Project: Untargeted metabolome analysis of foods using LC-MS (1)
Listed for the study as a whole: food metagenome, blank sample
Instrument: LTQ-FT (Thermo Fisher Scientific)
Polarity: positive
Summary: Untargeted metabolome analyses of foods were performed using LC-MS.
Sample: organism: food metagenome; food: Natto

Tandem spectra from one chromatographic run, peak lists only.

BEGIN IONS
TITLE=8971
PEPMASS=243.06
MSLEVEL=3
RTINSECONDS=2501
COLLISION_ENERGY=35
85.966 4
197.109 3
215.082 100
226.073 9
END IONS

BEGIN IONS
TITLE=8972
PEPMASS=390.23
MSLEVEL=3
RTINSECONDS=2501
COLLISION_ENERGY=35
119.983 3
132.021 74
224.187 5
231.117 4
243.113 36
259.088 34
277.270 2
344.014 20
345.142 21
372.190 100
END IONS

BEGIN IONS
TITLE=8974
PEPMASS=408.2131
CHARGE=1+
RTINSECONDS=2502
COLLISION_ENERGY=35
215.079 17
243.083 100
277.159 3
390.098 29
END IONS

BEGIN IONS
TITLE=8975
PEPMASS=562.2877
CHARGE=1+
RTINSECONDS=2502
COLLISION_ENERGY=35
187.111 39
245.059 4
334.178 70
376.186 12
391.235 4
392.215 2
415.205 2
427.238 9
455.183 35
473.258 17
526.323 8
544.237 100
END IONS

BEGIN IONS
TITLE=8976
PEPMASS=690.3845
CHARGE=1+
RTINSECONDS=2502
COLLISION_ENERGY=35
226.092 8
374.303 3
391.262 100
490.306 9
525.260 5
672.371 6
END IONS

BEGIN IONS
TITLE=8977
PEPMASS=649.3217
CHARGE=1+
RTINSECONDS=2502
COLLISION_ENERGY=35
187.052 3
316.201 12
334.331 6
390.224 7
418.319 4
423.203 4
435.183 30
445.127 9
449.272 2
463.217 100
475.284 8
503.263 17
542.248 3
560.376 11
562.085 2
631.249 20
END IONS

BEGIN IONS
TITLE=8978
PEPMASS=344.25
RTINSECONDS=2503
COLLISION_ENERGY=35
185.105 11
212.995 100
326.194 2
END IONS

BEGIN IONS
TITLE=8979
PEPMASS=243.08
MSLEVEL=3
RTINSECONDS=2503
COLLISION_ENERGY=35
85.985 4
215.065 100
226.122 9
END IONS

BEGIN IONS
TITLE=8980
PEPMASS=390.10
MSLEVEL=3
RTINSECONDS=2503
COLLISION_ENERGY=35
131.942 62
231.006 3
243.043 27
259.098 32
276.241 2
344.005 15
345.345 10
361.701 3
372.024 100
373.073 10
END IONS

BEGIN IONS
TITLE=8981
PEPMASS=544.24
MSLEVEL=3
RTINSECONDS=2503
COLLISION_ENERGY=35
187.199 3
358.093 8
427.162 68
455.211 100
459.373 7
526.408 27
END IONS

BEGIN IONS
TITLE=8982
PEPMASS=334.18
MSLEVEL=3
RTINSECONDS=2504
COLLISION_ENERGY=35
187.044 30
217.144 27
245.048 100
316.249 6
END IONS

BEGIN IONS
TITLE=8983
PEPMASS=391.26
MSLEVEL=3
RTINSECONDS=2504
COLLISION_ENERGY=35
198.154 4
226.087 100
276.203 3
294.122 9
373.198 7
374.238 29
END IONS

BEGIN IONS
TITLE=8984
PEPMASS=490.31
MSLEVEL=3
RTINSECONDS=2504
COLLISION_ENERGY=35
197.149 2
230.967 16
276.179 77
277.156 57
294.227 42
307.360 6
308.506 10
325.375 16
342.961 3
344.168 2
374.508 5
391.240 100
444.354 4
455.434 3
472.660 17
473.292 5
END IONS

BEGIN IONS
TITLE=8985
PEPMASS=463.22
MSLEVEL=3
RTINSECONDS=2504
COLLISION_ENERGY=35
162.052 3
173.025 4
201.065 11
206.949 3
235.138 11
263.096 4
298.287 4
316.194 28
330.166 7
332.199 5
347.978 2
350.324 5
417.054 4
418.299 11
428.154 2
435.298 100
445.247 54
END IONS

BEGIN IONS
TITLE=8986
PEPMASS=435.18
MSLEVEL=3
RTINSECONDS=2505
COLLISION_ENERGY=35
235.241 2
275.221 28
303.136 100
316.191 37
417.230 4
418.305 44
END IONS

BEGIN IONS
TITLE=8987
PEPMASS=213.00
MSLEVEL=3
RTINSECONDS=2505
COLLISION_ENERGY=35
185.111 100
END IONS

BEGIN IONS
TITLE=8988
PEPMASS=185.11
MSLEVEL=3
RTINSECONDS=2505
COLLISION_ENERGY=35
69.039 8
85.954 100
156.877 32
END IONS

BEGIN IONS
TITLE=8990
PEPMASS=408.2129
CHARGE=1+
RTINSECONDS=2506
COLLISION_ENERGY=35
131.989 2
215.152 15
243.052 100
277.057 6
372.102 3
390.116 39
END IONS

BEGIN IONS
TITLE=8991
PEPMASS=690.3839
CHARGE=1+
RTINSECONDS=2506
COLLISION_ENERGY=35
226.027 8
374.271 4
391.218 100
490.330 8
525.294 6
654.410 2
672.298 8
END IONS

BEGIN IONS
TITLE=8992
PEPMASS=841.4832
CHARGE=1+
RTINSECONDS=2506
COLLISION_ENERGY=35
351.229 2
563.468 30
629.394 100
END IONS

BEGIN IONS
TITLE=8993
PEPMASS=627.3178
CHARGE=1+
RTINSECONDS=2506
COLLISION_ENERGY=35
249.178 17
277.109 26
333.249 61
334.115 22
349.204 12
351.257 96
379.201 7
405.248 95
407.255 38
415.211 7
434.304 9
462.202 90
478.208 75
481.202 16
496.336 7
512.463 11
514.092 7
581.221 10
591.337 7
592.216 12
609.275 100
610.331 21
END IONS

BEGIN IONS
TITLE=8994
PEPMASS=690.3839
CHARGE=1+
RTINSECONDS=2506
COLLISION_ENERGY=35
226.094 6
374.272 3
391.226 100
392.306 15
490.290 9
507.294 2
525.277 5
672.339 5
673.386 3
END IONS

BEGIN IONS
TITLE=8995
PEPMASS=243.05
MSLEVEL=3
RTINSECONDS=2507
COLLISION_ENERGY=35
86.033 3
197.166 2
215.069 100
226.056 6
END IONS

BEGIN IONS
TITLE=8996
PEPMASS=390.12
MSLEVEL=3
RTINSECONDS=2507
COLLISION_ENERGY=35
131.961 63
231.008 2
243.075 21
258.892 29
277.129 2
344.095 28
345.185 6
372.033 100
373.153 7
END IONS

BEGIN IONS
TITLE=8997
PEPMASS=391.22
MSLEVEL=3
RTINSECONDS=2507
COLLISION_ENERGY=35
198.054 5
226.040 100
276.119 3
294.174 9
373.301 9
374.279 26
END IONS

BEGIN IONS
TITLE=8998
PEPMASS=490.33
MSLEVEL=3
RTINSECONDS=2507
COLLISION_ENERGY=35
197.075 8
226.208 5
231.279 9
258.976 4
276.119 100
277.144 65
294.236 36
307.197 16
325.304 13
343.515 2
374.260 4
391.233 70
403.227 8
404.361 4
444.278 4
445.373 5
472.387 6
END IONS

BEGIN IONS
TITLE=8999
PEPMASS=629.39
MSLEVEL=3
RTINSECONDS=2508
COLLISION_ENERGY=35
226.194 5
252.244 4
253.992 5
279.166 9
323.287 42
351.243 100
448.399 3
466.448 5
532.409 11
542.346 6
611.483 2
END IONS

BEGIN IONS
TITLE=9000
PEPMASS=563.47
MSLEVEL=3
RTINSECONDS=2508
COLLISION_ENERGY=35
252.135 3
269.162 3
323.179 16
351.285 58
434.464 6
449.541 6
450.384 79
464.314 7
466.403 9
518.506 2
535.416 100
545.382 10
END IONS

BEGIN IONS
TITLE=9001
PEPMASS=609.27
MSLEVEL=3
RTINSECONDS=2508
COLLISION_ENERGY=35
264.240 7
281.245 13
322.992 13
361.370 10
368.051 30
370.257 28
387.300 55
429.410 86
436.227 27
444.522 10
453.475 10
474.265 93
478.127 66
479.163 30
481.111 83
496.380 17
503.761 8
524.489 10
564.463 7
581.535 52
591.300 35
592.390 100
END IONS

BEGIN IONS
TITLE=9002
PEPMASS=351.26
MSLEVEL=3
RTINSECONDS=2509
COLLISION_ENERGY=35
166.112 10
333.161 100
334.205 64
END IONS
